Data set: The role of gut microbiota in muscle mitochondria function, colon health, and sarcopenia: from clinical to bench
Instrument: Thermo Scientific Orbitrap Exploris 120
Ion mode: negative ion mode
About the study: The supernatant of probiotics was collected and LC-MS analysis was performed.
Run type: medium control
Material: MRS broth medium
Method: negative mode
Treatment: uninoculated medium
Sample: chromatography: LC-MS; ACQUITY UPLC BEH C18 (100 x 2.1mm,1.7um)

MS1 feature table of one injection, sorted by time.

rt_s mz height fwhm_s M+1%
109 368.1 2.0e5 8 -
109 148.0 1.0e5 16 -
110 281.1 1.6e6 6 -
110 317.1 1.3e6 8 11
110 465.2 7.3e5 3 -
110 217.0 6.8e5 7 -
110 344.1 4.4e5 8 -
110 361.1 1.8e5 7 -
110 458.2 1.7e5 3 -
110 467.3 1.4e5 11 -
110 598.3 1.1e5 5 -
110 219.1 9.0e4 4 -
110 363.1 1.4e6 4 -
110 316.2 1.3e6 5 -
110 265.1 3.6e5 5 -
110 206.0 3.5e5 4 -
110 139.1 3.3e5 4 -
110 496.2 3.1e5 5 39
111 203.1 1.1e6 4 -
111 216.1 8.0e5 4 -
111 411.1 6.5e5 4 -
111 388.2 5.3e5 5 -
111 380.1 4.3e5 7 -
111 166.1 4.0e5 5 -
111 513.2 3.2e5 5 -
111 335.1 2.3e5 5 -
111 508.3 1.7e5 3 -
111 322.2 1.1e5 9 -
111 610.3 7.1e4 5 -
112 149.0 7.0e5 15 -
112 454.2 4.8e5 4 -
112 289.1 3.9e5 5 -
112 331.1 2.4e5 3 -
112 431.1 2.4e5 3 -
112 536.2 1.2e5 4 -
112 246.1 1.5e6 5 -
112 306.1 1.4e6 5 -
112 245.1 1.2e6 5 -
112 477.2 6.1e5 4 25
112 223.1 2.8e5 5 -
112 374.2 2.8e5 9 -
113 328.2 1.3e6 6 20
113 372.1 8.6e5 4 -
113 364.1 6.5e5 7 -
113 254.1 5.1e5 5 -
113 310.1 3.6e5 8 -
113 242.1 3.1e5 10 -
113 333.1 2.0e5 7 -
113 308.1 1.9e5 5 -
113 472.2 1.7e5 3 -
113 462.1 1.7e5 6 -
113 483.2 1.5e5 10 -
113 371.2 9.6e4 9 -
114 384.1 5.1e5 5 -
114 298.1 4.8e5 7 -
114 514.3 3.8e5 4 32
114 189.0 3.1e5 5 -
114 342.2 2.9e5 5 -
114 539.2 2.9e5 4 -
114 312.2 2.8e5 11 -
114 427.1 2.4e5 4 -
114 433.2 1.6e5 7 -
114 435.1 1.5e5 3 -
114 507.2 1.5e5 5 -
114 446.2 9.4e4 12 -
114 271.1 1.7e6 4 12
114 198.1 1.0e6 11 -
114 188.1 9.7e5 9 -
114 327.1 9.6e5 4 -
114 382.1 8.5e5 5 21
114 235.0 6.8e5 7 -
114 413.1 3.2e5 10 -
114 505.2 1.9e5 3 -
114 346.1 1.1e5 3 -
114 599.2 7.6e4 6 -
114 439.2 6.8e4 3 -
115 378.1 8.5e5 7 -
115 262.0 8.0e5 9 -
115 376.1 7.2e5 5 -
115 393.0 7.1e5 6 17
115 577.1 5.9e5 5 23
115 296.1 5.2e5 5 -
115 96.0 2.7e5 9 -
115 474.1 2.4e5 5 -
115 527.2 2.1e5 3 54
115 347.1 1.9e5 9 -
115 466.2 1.6e5 11 -
115 554.2 1.4e5 9 -
115 556.2 1.3e5 3 -
115 555.1 9.6e4 5 -
116 153.0 1.1e6 4 -
116 362.1 4.7e5 8 -
116 152.0 4.2e5 4 -
116 532.3 4.2e5 5 -
116 109.0 3.7e5 33 -
116 412.1 3.4e5 4 -
116 444.1 2.4e5 6 -
116 593.1 2.0e5 5 -
116 107.1 1.8e5 5 -
116 399.1 1.8e5 9 -
116 427.3 1.1e5 9 -
116 151.0 6.5e5 5 -
116 446.3 3.3e5 3 26
116 156.0 3.1e5 5 -
116 127.0 2.5e5 8 -
116 321.1 1.9e5 7 -
116 669.4 1.6e5 11 -
116 493.2 1.5e5 7 -
116 480.2 1.5e5 7 -
116 219.1 1.2e5 9 -
116 135.0 8.7e4 5 -
117 388.2 6.5e5 4 21
117 501.1 4.5e5 5 -
117 445.2 4.4e5 5 -
117 397.0 3.2e5 7 -
117 629.2 2.6e5 5 42
117 294.1 2.2e5 5 -
117 492.3 2.2e5 6 -
117 566.2 1.9e5 4 -
117 428.2 1.9e5 4 -
117 526.2 1.3e5 5 -
117 187.1 1.2e5 10 -
117 510.2 1.1e5 3 -
117 441.1 1.1e5 6 -
117 297.2 9.8e4 7 -
117 452.1 7.9e4 5 -
118 409.2 1.1e6 5 19
118 407.2 1.0e6 5 16
118 247.1 9.6e5 4 14
118 332.1 5.9e5 4 -
118 348.2 4.2e5 4 18
118 511.2 3.2e5 5 -
118 496.3 1.9e5 3 -
118 470.1 1.4e5 3 -
118 552.3 1.2e5 8 -
118 459.3 1.3e6 4 26
118 481.3 1.2e6 4 25
118 174.0 1.1e6 9 -
118 374.2 4.7e5 8 -
118 398.1 3.7e5 4 -
118 336.2 2.4e5 4 -
118 323.1 2.3e5 9 -
118 485.1 2.0e5 4 -
118 681.3 1.9e5 4 -
118 337.2 1.7e5 7 -
118 497.3 1.4e5 3 -
118 126.0 1.3e5 4 -
118 465.2 9.9e4 4 -
118 545.3 9.1e4 3 -
118 518.3 8.7e4 5 -
118 385.1 7.2e4 5 -
119 311.2 1.6e6 5 -
119 307.1 7.3e5 3 -
119 236.1 6.5e5 4 -
119 241.1 6.2e5 5 -
119 251.1 5.0e5 5 -
119 350.2 3.9e5 5 -
119 437.3 3.3e5 3 -
119 392.2 2.5e5 10 40
119 218.1 2.2e5 4 -
119 370.1 1.7e5 9 -
119 471.2 1.1e5 3 -
119 563.3 9.6e4 4 -
119 224.2 8.3e4 12 -
119 369.1 6.8e4 3 -
120 302.2 1.6e6 3 24
120 186.1 7.7e5 9 -
120 202.1 7.4e5 6 -
120 255.2 6.6e5 13 -
120 192.1 6.5e5 7 -
120 463.2 3.3e5 4 23
120 225.1 2.2e5 13 -
120 586.4 2.2e5 5 39
120 439.3 1.9e5 5 -
120 138.1 1.9e5 5 -
120 413.3 1.5e5 17 -
120 515.3 1.2e5 3 -
120 502.2 1.1e5 8 -
120 489.3 1.0e5 4 -
120 317.1 9.3e4 6 -
120 453.3 8.2e5 4 21
120 285.1 5.6e5 5 -
120 280.1 2.7e5 5 -
120 444.2 2.5e5 3 -
120 522.3 2.0e5 5 -
120 443.3 1.7e5 5 -
120 373.2 1.3e5 6 -
120 516.3 8.9e4 3 -
121 334.2 2.7e5 4 -
121 584.4 1.5e5 3 34
121 118.0 1.3e5 11 -
121 631.3 1.1e5 5 -
122 532.3 8.7e5 3 27
122 214.1 8.0e5 4 -
122 296.1 1.9e5 7 -
122 140.0 1.6e5 3 -
122 306.2 1.5e5 3 -
122 320.1 1.3e5 6 -
122 383.2 6.4e4 4 -
122 292.1 6.0e4 6 -
